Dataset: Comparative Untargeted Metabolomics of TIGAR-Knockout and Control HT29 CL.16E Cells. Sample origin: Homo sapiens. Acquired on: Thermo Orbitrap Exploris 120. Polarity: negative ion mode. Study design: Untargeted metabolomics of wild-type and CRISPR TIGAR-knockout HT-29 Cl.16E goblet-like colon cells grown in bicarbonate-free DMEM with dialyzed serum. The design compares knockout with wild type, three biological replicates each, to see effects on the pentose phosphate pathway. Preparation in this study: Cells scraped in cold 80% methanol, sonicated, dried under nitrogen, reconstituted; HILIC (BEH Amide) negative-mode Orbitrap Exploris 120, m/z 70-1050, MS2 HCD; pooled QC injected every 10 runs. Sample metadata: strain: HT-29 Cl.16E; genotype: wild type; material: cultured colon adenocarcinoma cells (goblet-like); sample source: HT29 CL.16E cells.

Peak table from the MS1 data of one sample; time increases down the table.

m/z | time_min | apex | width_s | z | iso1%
193.0354 | 4.86 | 1.8e6 | 6 | 1 | 9
72.9931 | 4.86 | 1.2e6 | 5 | - | -
151.0183 | 4.86 | 5.0e5 | 2 | - | -
89.0244 | 4.87 | 4.1e6 | 6 | 1 | 4
113.0244 | 4.87 | 1.7e6 | 3 | 1 | 7
367.1048 | 4.87 | 1.3e6 | 3 | 1 | 12
124.0074 | 4.87 | 9.7e5 | 4 | - | -
87.0087 | 4.87 | 1.6e6 | 3 | - | -
119.0350 | 4.88 | 8.7e5 | 6 | - | -
215.0328 | 4.88 | 4.7e6 | 3 | - | -
179.0561 | 4.88 | 2.5e6 | 5 | 1 | 7
217.0298 | 4.88 | 1.7e6 | 3 | 1 | 7
326.0433 | 4.88 | 4.4e5 | 8 | - | -
242.0800 | 4.89 | 1.9e6 | 2 | - | -
112.9611 | 4.89 | 1.7e6 | 2 | - | -
101.0244 | 4.89 | 1.5e6 | 9 | - | -
85.0295 | 4.89 | 1.0e6 | 7 | - | -
195.0510 | 4.89 | 1.0e6 | 13 | 1 | 8
161.0455 | 4.89 | 6.1e5 | 7 | - | -
297.0828 | 4.89 | 4.5e5 | 2 | - | -
268.0756 | 4.90 | 5.3e5 | 4 | - | -
165.0193 | 4.91 | 6.5e5 | 15 | - | -
548.1127 | 4.91 | 4.7e5 | 3 | 1 | 29
112.9611 | 4.91 | 1.7e6 | 3 | - | -
320.0923 | 4.91 | 1.3e6 | 3 | 1 | 10
386.0328 | 4.92 | 3.1e6 | 3 | 1 | 11
353.0590 | 4.92 | 1.4e6 | 3 | 1 | 12
194.9058 | 4.92 | 1.3e6 | 3 | - | -
111.0200 | 4.92 | 9.4e5 | 19 | - | -
537.0967 | 4.93 | 5.1e6 | 5 | 1 | 20
172.9579 | 4.93 | 1.8e6 | 2 | - | -
95.9802 | 4.93 | 1.0e6 | 14 | - | -
268.0447 | 4.93 | 5.5e5 | 3 | 2 | 25
233.0779 | 4.93 | 1.1e6 | 3 | 1 | 8
227.0674 | 4.93 | 7.6e5 | 6 | - | -
112.9611 | 4.94 | 1.8e6 | 4 | - | -
561.1080 | 4.94 | 6.2e5 | 3 | - | -
400.0793 | 4.94 | 6.3e5 | 3 | 1 | 17
353.0291 | 4.95 | 1.8e6 | 4 | 1 | 11
375.0111 | 4.95 | 4.3e5 | 3 | - | -
268.1303 | 4.96 | 7.0e5 | 52 | - | -
324.0937 | 4.96 | 4.6e5 | 4 | - | -
217.0830 | 4.96 | 6.5e5 | 2 | - | -
243.0623 | 4.97 | 1.0e6 | 3 | 1 | 12
182.0224 | 4.97 | 6.4e5 | 6 | - | -
172.9579 | 4.97 | 2.5e6 | 4 | - | -
308.0559 | 4.97 | 2.2e6 | 3 | 1 | 10
225.0517 | 4.97 | 1.3e6 | 3 | 1 | 11
154.9474 | 4.98 | 2.8e6 | 2 | - | -
194.9059 | 4.98 | 2.2e6 | 5 | - | -
403.5552 | 4.98 | 1.6e6 | 3 | 2 | 35
505.1179 | 4.98 | 9.4e5 | 3 | 1 | 21
445.1573 | 4.98 | 8.0e5 | 2 | 1 | 18
129.0193 | 4.99 | 2.0e6 | 1 | - | -
808.1187 | 4.99 | 1.2e6 | 3 | 1 | 26
196.9943 | 4.99 | 1.1e6 | 5 | - | -
580.1027 | 4.99 | 8.3e5 | 3 | 1 | 20
232.9247 | 4.99 | 7.3e5 | 8 | - | -
134.0472 | 5.00 | 1.7e6 | 2 | - | -
111.0088 | 5.00 | 3.9e6 | 1 | 1 | 6
542.0807 | 5.00 | 7.5e5 | 3 | 1 | 22
112.9611 | 5.00 | 1.8e6 | 2 | - | -
253.0929 | 5.02 | 1.9e6 | 2 | 1 | 10
182.0224 | 5.02 | 1.4e6 | 4 | 1 | 5
288.1202 | 5.03 | 4.9e5 | 4 | - | -
194.9060 | 5.03 | 1.4e6 | 2 | - | -
147.0492 | 5.04 | 8.8e5 | 1 | - | -
243.0276 | 5.04 | 6.7e5 | 4 | - | -
320.0559 | 5.05 | 1.4e6 | 11 | - | -
78.9590 | 5.05 | 1.5e6 | 2 | - | -
88.0404 | 5.05 | 7.6e5 | 2 | - | -
330.0403 | 5.05 | 1.9e6 | 23 | - | -
287.0522 | 5.05 | 1.8e6 | 3 | 1 | 13
359.0442 | 5.05 | 8.0e5 | 4 | 1 | 17
375.0183 | 5.05 | 4.3e5 | 3 | - | -
352.0450 | 5.06 | 2.0e6 | 2 | - | -
302.0453 | 5.06 | 1.3e6 | 6 | - | -
223.0360 | 5.06 | 6.7e5 | 4 | - | -
305.0642 | 5.06 | 1.5e6 | 6 | - | -
183.9707 | 5.06 | 7.4e5 | 4 | - | -
182.0224 | 5.07 | 1.3e6 | 1 | 1 | 6
110.9853 | 5.07 | 9.3e5 | 4 | - | -
266.9399 | 5.07 | 7.5e5 | 4 | - | -
353.0363 | 5.07 | 7.3e5 | 4 | 1 | 25
171.0411 | 5.07 | 6.0e5 | 2 | - | -
562.0920 | 5.07 | 5.2e5 | 10 | - | -
418.0049 | 5.07 | 5.1e5 | 2 | - | -
534.0970 | 5.07 | 4.7e5 | 3 | 1 | 27
78.9590 | 5.07 | 2.7e6 | 3 | - | -
337.0630 | 5.07 | 2.1e6 | 4 | 1 | 14
673.2310 | 5.07 | 5.3e5 | 3 | 1 | 43
565.0919 | 5.07 | 5.2e5 | 6 | - | -
226.9963 | 5.07 | 4.9e5 | 6 | - | -
331.0551 | 5.08 | 1.2e6 | 3 | - | -
533.1128 | 5.08 | 5.9e5 | 3 | 1 | 22
219.0623 | 5.08 | 1.4e6 | 2 | 1 | 8
203.0674 | 5.08 | 7.5e5 | 2 | - | -
328.0586 | 5.08 | 7.2e5 | 3 | - | -
614.1239 | 5.08 | 5.4e5 | 2 | 1 | 29
184.0017 | 5.09 | 9.1e5 | 4 | - | -
435.1729 | 5.09 | 7.3e5 | 2 | 1 | 16
252.0626 | 5.09 | 6.2e5 | 6 | - | -
260.0711 | 5.09 | 5.6e5 | 5 | - | -
558.0645 | 5.10 | 1.1e6 | 3 | 1 | 17
134.0472 | 5.10 | 1.0e6 | 4 | - | -
282.0561 | 5.10 | 6.6e5 | 2 | - | -
307.0338 | 5.10 | 5.7e5 | 3 | - | -
377.0655 | 5.10 | 5.7e5 | 3 | - | -
293.0992 | 5.10 | 4.4e5 | 2 | - | -
585.1056 | 5.10 | 3.5e6 | 2 | 1 | 18
607.0877 | 5.10 | 1.0e6 | 2 | 1 | 21
224.0677 | 5.10 | 3.7e6 | 3 | 1 | 11
272.0889 | 5.10 | 2.9e6 | 4 | 1 | 14
112.9611 | 5.10 | 1.8e6 | 6 | - | -
182.9673 | 5.10 | 9.4e5 | 2 | - | -
258.0554 | 5.10 | 8.6e5 | 3 | 1 | 17
424.0486 | 5.10 | 6.0e5 | 5 | - | -
601.0795 | 5.10 | 6.0e5 | 2 | - | -
385.0124 | 5.10 | 5.8e5 | 4 | - | -
180.0779 | 5.10 | 4.7e5 | 3 | - | -
182.0224 | 5.11 | 1.6e6 | 2 | - | -
256.0398 | 5.11 | 1.0e6 | 3 | - | -
336.0509 | 5.11 | 2.5e6 | 2 | 1 | 10
78.9590 | 5.11 | 2.0e6 | 6 | - | -
243.0986 | 5.11 | 8.6e5 | 2 | - | -
111.0200 | 5.12 | 1.3e6 | 2 | - | -
376.1009 | 5.12 | 1.0e6 | 2 | - | -
96.9601 | 5.12 | 9.7e5 | 1 | - | -
430.0753 | 5.12 | 5.8e5 | 2 | - | -
188.9626 | 5.12 | 5.6e5 | 5 | - | -
331.0437 | 5.12 | 5.5e5 | 6 | - | -
416.0530 | 5.12 | 4.3e5 | 5 | - | -
241.0119 | 5.12 | 2.0e6 | 2 | - | -
370.0379 | 5.12 | 7.8e5 | 3 | - | -
194.9058 | 5.13 | 2.3e6 | 2 | - | -
273.0382 | 5.13 | 2.2e6 | 2 | - | -
319.0242 | 5.13 | 1.8e6 | 3 | 1 | 17
253.0466 | 5.13 | 1.5e6 | 14 | 1 | 13
112.0517 | 5.13 | 1.1e6 | 10 | - | -
275.0344 | 5.13 | 9.0e5 | 3 | - | -
96.9774 | 5.13 | 7.3e5 | 65 | - | -
209.0303 | 5.13 | 7.0e5 | 2 | - | -
323.0193 | 5.13 | 4.9e5 | 2 | - | -
309.0398 | 5.13 | 4.7e5 | 7 | - | -
195.9059 | 5.13 | 4.7e5 | 2 | - | -
353.0291 | 5.13 | 3.0e6 | 4 | 1 | 11
306.0402 | 5.13 | 1.6e6 | 6 | - | -
291.0293 | 5.13 | 1.2e6 | 3 | - | -
402.0278 | 5.13 | 1.2e6 | 2 | - | -
762.0288 | 5.13 | 7.4e5 | 2 | - | -
174.9374 | 5.13 | 6.2e5 | 2 | - | -
135.9451 | 5.14 | 8.6e5 | 38 | - | -
211.0014 | 5.14 | 5.1e5 | 3 | - | -
422.0255 | 5.14 | 1.7e6 | 3 | - | -
609.0824 | 5.14 | 4.0e6 | 3 | 1 | 13
644.0303 | 5.14 | 2.1e6 | 3 | - | -
114.9582 | 5.14 | 6.5e5 | 20 | - | -
686.0554 | 5.14 | 6.2e5 | 3 | - | -
382.0556 | 5.15 | 5.9e5 | 2 | - | -
402.9943 | 5.15 | 4.7e5 | 2 | - | -
607.1038 | 5.15 | 4.6e5 | 3 | - | -
164.9550 | 5.15 | 2.9e6 | 42 | - | -
203.0866 | 5.15 | 1.6e6 | 3 | - | -
95.9802 | 5.15 | 1.2e6 | 8 | - | -
151.5198 | 5.15 | 1.1e6 | 3 | - | -
705.9998 | 5.15 | 9.8e5 | 3 | 1 | 28
617.0588 | 5.15 | 5.6e5 | 2 | - | -
563.0686 | 5.16 | 4.0e6 | 2 | 1 | 20
282.0384 | 5.16 | 1.8e6 | 3 | - | -
323.0286 | 5.16 | 1.7e6 | 3 | 1 | 9
281.5502 | 5.16 | 1.3e6 | 5 | 2 | 26
650.0391 | 5.16 | 8.4e5 | 4 | - | -
202.0788 | 5.16 | 4.6e6 | 3 | 1 | 14
564.1077 | 5.16 | 4.2e6 | 5 | 1 | 23
202.0722 | 5.16 | 6.4e5 | 4 | - | -
77.9696 | 5.16 | 5.2e5 | 64 | - | -
96.9601 | 5.17 | 2.2e6 | 1 | - | -
88.9880 | 5.17 | 8.3e5 | 1 | - | -
636.0433 | 5.17 | 4.8e5 | 3 | - | -
78.9669 | 5.17 | 4.4e5 | 13 | - | -
74.0247 | 5.17 | 8.8e5 | 3 | - | -
225.0517 | 5.17 | 7.4e5 | 6 | - | -
344.0052 | 5.17 | 4.4e5 | 2 | - | -
628.5576 | 5.18 | 6.2e5 | 3 | - | -
311.0191 | 5.18 | 4.9e5 | 1 | - | -
312.8556 | 5.18 | 9.4e5 | 2 | - | -
309.8560 | 5.18 | 6.6e5 | 2 | - | -
234.8722 | 5.18 | 6.1e5 | 1 | - | -
306.8569 | 5.18 | 6.0e5 | 2 | - | -
238.8701 | 5.18 | 5.7e5 | 2 | - | -
267.0293 | 5.18 | 5.6e5 | 2 | - | -
311.8563 | 5.18 | 4.7e5 | 1 | - | -
112.9611 | 5.19 | 2.1e6 | 7 | - | -
310.8549 | 5.19 | 8.7e5 | 1 | - | -
326.0665 | 5.19 | 8.5e5 | 2 | - | -
240.8708 | 5.19 | 7.5e5 | 2 | - | -
317.0991 | 5.19 | 6.6e5 | 3 | - | -
496.0736 | 5.19 | 6.6e5 | 3 | - | -
237.8712 | 5.19 | 5.4e5 | 2 | - | -
291.0835 | 5.19 | 4.4e5 | 1 | - | -
561.1081 | 5.19 | 1.5e6 | 2 | 1 | 22
203.0674 | 5.19 | 6.6e5 | 2 | - | -
146.0459 | 5.19 | 2.3e6 | 2 | - | -
306.0567 | 5.19 | 4.8e5 | 7 | - | -
108.0125 | 5.19 | 4.5e5 | 2 | - | -
172.9579 | 5.20 | 1.4e6 | 2 | - | -
116.9286 | 5.20 | 8.5e5 | 6 | - | -
164.0387 | 5.20 | 8.3e5 | 4 | - | -
118.0510 | 5.20 | 3.2e6 | 5 | - | -
74.0247 | 5.20 | 1.4e6 | 2 | - | -
286.0504 | 5.20 | 1.2e6 | 5 | - | -
196.9943 | 5.20 | 7.3e5 | 6 | - | -
333.0594 | 5.20 | 5.9e5 | 4 | - | -
425.1229 | 5.20 | 4.4e5 | 4 | 1 | 20
272.0542 | 5.21 | 5.5e5 | 3 | - | -
154.9474 | 5.21 | 1.8e6 | 4 | - | -
508.1178 | 5.21 | 9.9e5 | 4 | 1 | 22
165.0193 | 5.21 | 5.6e5 | 6 | - | -
226.0834 | 5.21 | 5.5e5 | 5 | - | -
195.9059 | 5.21 | 4.3e5 | 6 | - | -
552.1076 | 5.22 | 1.6e6 | 4 | 1 | 24
585.1057 | 5.22 | 1.0e6 | 3 | 1 | 29
346.0552 | 5.22 | 2.4e6 | 3 | 1 | 13
281.0582 | 5.22 | 1.7e6 | 4 | 2 | 23
96.9696 | 5.22 | 1.5e6 | 5 | - | -
224.0677 | 5.22 | 1.3e6 | 4 | 1 | 14
194.9059 | 5.23 | 2.3e6 | 4 | - | -
258.0554 | 5.23 | 4.8e5 | 4 | - | -
274.1045 | 5.23 | 1.2e6 | 3 | 1 | 13
394.0558 | 5.23 | 1.0e6 | 5 | 1 | 16
112.0517 | 5.23 | 1.0e6 | 4 | - | -
160.0615 | 5.23 | 7.7e5 | 2 | - | -
229.0830 | 5.23 | 5.4e5 | 2 | - | -
336.0509 | 5.23 | 5.3e5 | 6 | - | -
78.9590 | 5.23 | 2.5e6 | 1 | - | -
88.0404 | 5.23 | 2.2e6 | 4 | 1 | 4
115.0037 | 5.23 | 2.0e6 | 5 | - | -
535.0372 | 5.23 | 1.7e6 | 2 | 1 | 21
302.0453 | 5.23 | 9.0e5 | 5 | - | -
191.0197 | 5.23 | 7.7e5 | 6 | - | -
154.0122 | 5.23 | 7.5e5 | 4 | - | -
586.0594 | 5.23 | 7.5e5 | 4 | - | -
71.0138 | 5.23 | 5.3e5 | 8 | - | -
174.9469 | 5.24 | 1.5e6 | 1 | - | -
259.0225 | 5.24 | 5.0e5 | 2 | - | -
272.0889 | 5.25 | 3.8e6 | 4 | 1 | 11
153.9911 | 5.25 | 1.2e6 | 2 | - | -
352.0450 | 5.25 | 6.4e5 | 3 | - | -
254.0783 | 5.25 | 4.7e5 | 4 | - | -
296.0559 | 5.25 | 4.7e5 | 3 | - | -
459.0589 | 5.25 | 4.6e5 | 2 | - | -
246.9681 | 5.25 | 2.8e6 | 2 | 1 | 4
324.9455 | 5.25 | 2.0e6 | 2 | - | -
198.0173 | 5.25 | 9.8e5 | 2 | - | -
309.0399 | 5.25 | 9.5e5 | 2 | - | -
323.9892 | 5.25 | 4.3e5 | 1 | - | -
78.9590 | 5.26 | 3.9e6 | 2 | - | -
338.9882 | 5.26 | 3.0e6 | 2 | 1 | 7
228.9575 | 5.26 | 2.4e6 | 2 | - | -
174.9469 | 5.26 | 2.4e6 | 2 | - | -
112.9611 | 5.26 | 1.8e6 | 2 | - | -
398.9551 | 5.26 | 1.7e6 | 2 | - | -
268.9160 | 5.26 | 1.6e6 | 2 | - | -
380.9444 | 5.26 | 1.1e6 | 2 | - | -
588.1053 | 5.26 | 1.1e6 | 3 | - | -
154.9474 | 5.26 | 1.1e6 | 9 | - | -
259.0392 | 5.26 | 6.2e5 | 4 | - | -
491.0852 | 5.26 | 5.3e5 | 2 | - | -
272.8832 | 5.26 | 4.5e5 | 6 | - | -
282.5580 | 5.26 | 4.8e6 | 5 | 2 | 27
297.0035 | 5.26 | 1.8e6 | 2 | - | -
260.0412 | 5.26 | 1.3e6 | 2 | 1 | 11
603.0747 | 5.26 | 1.1e6 | 6 | 1 | 33
253.0136 | 5.26 | 1.1e6 | 2 | - | -
341.0038 | 5.26 | 6.5e5 | 1 | - | -
346.8927 | 5.26 | 5.0e5 | 2 | - | -
268.0133 | 5.26 | 4.8e5 | 2 | - | -
440.9114 | 5.26 | 4.5e5 | 1 | - | -
283.5559 | 5.26 | 4.4e5 | 5 | - | -
261.0551 | 5.26 | 4.4e5 | 5 | - | -
171.0064 | 5.27 | 3.4e6 | 1 | 1 | 4
227.0674 | 5.27 | 1.4e6 | 5 | 1 | 9
212.0751 | 5.27 | 7.1e5 | 140 | - | -
266.9582 | 5.27 | 2.8e6 | 2 | - | -
338.0487 | 5.27 | 1.1e6 | 6 | - | -
95.9802 | 5.27 | 1.0e6 | 22 | - | -
661.0911 | 5.27 | 6.9e5 | 4 | 1 | 21
326.9250 | 5.28 | 1.3e6 | 2 | - | -
343.0687 | 5.28 | 6.7e5 | 3 | - | -
268.9738 | 5.28 | 6.2e5 | 2 | - | -
308.9144 | 5.28 | 4.9e5 | 2 | - | -
441.0364 | 5.28 | 4.5e5 | 3 | - | -
419.0544 | 5.28 | 4.0e6 | 3 | 1 | 11
258.0385 | 5.28 | 2.7e6 | 2 | - | -
189.0517 | 5.28 | 7.6e5 | 2 | - | -
388.0550 | 5.28 | 4.6e6 | 2 | 1 | 11
621.0852 | 5.28 | 2.3e6 | 4 | 1 | 20
322.0446 | 5.28 | 1.4e6 | 2 | - | -
98.9643 | 5.28 | 8.4e5 | 1 | - | -
635.1221 | 5.28 | 5.9e5 | 2 | 1 | 29
387.0346 | 5.29 | 5.1e6 | 2 | 1 | 12
711.1074 | 5.29 | 2.0e6 | 2 | 1 | 27
156.9268 | 5.29 | 1.6e6 | 1 | - | -
290.0882 | 5.29 | 7.4e5 | 2 | - | -
114.9582 | 5.29 | 6.8e5 | 97 | - | -
733.0896 | 5.29 | 5.4e5 | 2 | - | -
271.0572 | 5.29 | 3.3e6 | 2 | 1 | 11
289.0678 | 5.29 | 2.0e6 | 2 | - | -
212.9806 | 5.29 | 1.8e6 | 2 | - | -
253.9143 | 5.29 | 1.2e6 | 4 | 1 | 24
136.9646 | 5.29 | 1.0e6 | 2 | - | -
330.8922 | 5.29 | 9.1e5 | 4 | 1 | 16
384.9710 | 5.29 | 4.6e5 | 111 | - | -
118.9421 | 5.30 | 1.1e6 | 4 | - | -
319.0162 | 5.30 | 4.5e5 | 6 | - | -
664.0907 | 5.30 | 4.2e6 | 4 | 1 | 22
156.9269 | 5.30 | 1.8e6 | 3 | - | -
175.9370 | 5.30 | 1.4e6 | 4 | - | -
254.9112 | 5.30 | 9.2e5 | 4 | - | -
196.9233 | 5.31 | 3.1e6 | 2 | - | -
216.9094 | 5.31 | 2.8e6 | 2 | - | -
97.9595 | 5.31 | 1.2e6 | 4 | - | -
236.8837 | 5.31 | 9.0e5 | 2 | - | -
762.0579 | 5.31 | 5.2e5 | 2 | - | -
79.9573 | 5.31 | 5.1e5 | 3 | - | -
196.9317 | 5.31 | 5.7e5 | 2 | - | -
195.9269 | 5.31 | 5.2e5 | 2 | - | -
176.9169 | 5.31 | 5.0e5 | 3 | - | -
259.8395 | 5.31 | 4.7e5 | 2 | - | -
114.0561 | 5.32 | 1.6e6 | 3 | - | -
451.0443 | 5.32 | 2.5e6 | 2 | 1 | 13
112.9612 | 5.32 | 1.7e6 | 1 | - | -
85.0295 | 5.32 | 7.4e5 | 5 | - | -
475.0808 | 5.32 | 2.3e6 | 1 | 1 | 13
326.9793 | 5.32 | 2.1e6 | 2 | - | -
133.0143 | 5.32 | 1.8e6 | 2 | - | -
663.0861 | 5.32 | 7.6e5 | 2 | - | -
460.0947 | 5.32 | 4.9e5 | 5 | - | -
433.0951 | 5.32 | 4.5e5 | 5 | - | -
540.0534 | 5.32 | 4.4e5 | 2 | - | -
196.8854 | 5.32 | 4.4e5 | 4 | - | -
470.9782 | 5.33 | 3.5e6 | 2 | 1 | 13
420.9955 | 5.33 | 1.2e6 | 2 | - | -
409.0654 | 5.33 | 7.8e5 | 5 | - | -
311.0288 | 5.33 | 7.0e5 | 2 | - | -
432.9933 | 5.33 | 6.8e5 | 2 | - | -
129.0194 | 5.33 | 5.3e5 | 2 | - | -
323.0287 | 5.33 | 2.0e6 | 4 | 1 | 14
488.9887 | 5.33 | 1.4e6 | 2 | - | -
259.0129 | 5.33 | 5.1e5 | 1 | - | -
111.0200 | 5.34 | 1.7e6 | 2 | - | -
453.0202 | 5.34 | 1.5e6 | 2 | 1 | 12
522.0419 | 5.34 | 1.2e6 | 2 | - | -
667.1286 | 5.34 | 1.0e6 | 2 | 1 | 31
282.5220 | 5.34 | 9.0e5 | 2 | 2 | 44
399.0951 | 5.34 | 4.4e5 | 2 | - | -
412.9691 | 5.34 | 4.2e6 | 2 | 1 | 13
879.0990 | 5.34 | 3.9e6 | 2 | 1 | 27
587.0297 | 5.34 | 3.3e6 | 3 | 1 | 21
335.0263 | 5.34 | 2.8e6 | 3 | 1 | 9
691.1651 | 5.34 | 1.4e6 | 2 | 1 | 24
112.0517 | 5.34 | 1.1e6 | 9 | - | -
490.9466 | 5.34 | 7.6e5 | 2 | - | -
643.0254 | 5.34 | 7.6e5 | 2 | 1 | 28
259.0572 | 5.34 | 6.4e5 | 4 | - | -
350.9995 | 5.34 | 5.6e5 | 3 | - | -
485.0577 | 5.34 | 5.6e5 | 2 | - | -
635.1389 | 5.34 | 5.0e5 | 3 | - | -
146.0459 | 5.34 | 5.0e5 | 3 | - | -
687.0624 | 5.35 | 3.6e6 | 2 | 1 | 20
512.9983 | 5.35 | 1.6e6 | 2 | - | -
314.0416 | 5.35 | 1.2e6 | 3 | - | -
637.0796 | 5.35 | 6.2e5 | 2 | - | -
603.0039 | 5.35 | 5.8e5 | 3 | - | -
901.0812 | 5.35 | 5.7e5 | 2 | 1 | 37
469.0265 | 5.35 | 4.5e5 | 2 | - | -
483.0421 | 5.35 | 4.9e6 | 2 | 1 | 14
131.0462 | 5.35 | 3.4e6 | 1 | - | -
453.0314 | 5.35 | 2.4e6 | 2 | 1 | 11
543.0090 | 5.35 | 1.2e6 | 2 | - | -
649.0779 | 5.35 | 8.1e5 | 2 | 1 | 29
130.0509 | 5.36 | 2.2e6 | 1 | - | -
183.9675 | 5.36 | 1.8e6 | 32 | - | -
138.9801 | 5.36 | 1.7e6 | 4 | - | -
618.1123 | 5.36 | 7.9e5 | 2 | 1 | 21
880.1746 | 5.36 | 7.3e5 | 3 | 1 | 40
246.9681 | 5.36 | 2.5e6 | 2 | - | -
228.9575 | 5.36 | 2.0e6 | 2 | - | -
543.0633 | 5.36 | 1.2e6 | 2 | - | -
150.9802 | 5.36 | 8.3e5 | 2 | - | -
324.9455 | 5.36 | 7.9e5 | 2 | - | -
373.0104 | 5.36 | 5.8e5 | 2 | - | -
174.9469 | 5.36 | 5.7e5 | 2 | - | -
579.0708 | 5.36 | 5.5e5 | 2 | - | -
755.0745 | 5.37 | 2.3e6 | 2 | 1 | 21
229.0119 | 5.37 | 1.6e6 | 2 | - | -
468.9987 | 5.37 | 1.3e6 | 2 | 1 | 13
113.0356 | 5.37 | 3.4e6 | 1 | 1 | 5
133.0143 | 5.37 | 2.8e6 | 1 | - | -
377.0332 | 5.37 | 1.8e6 | 2 | - | -
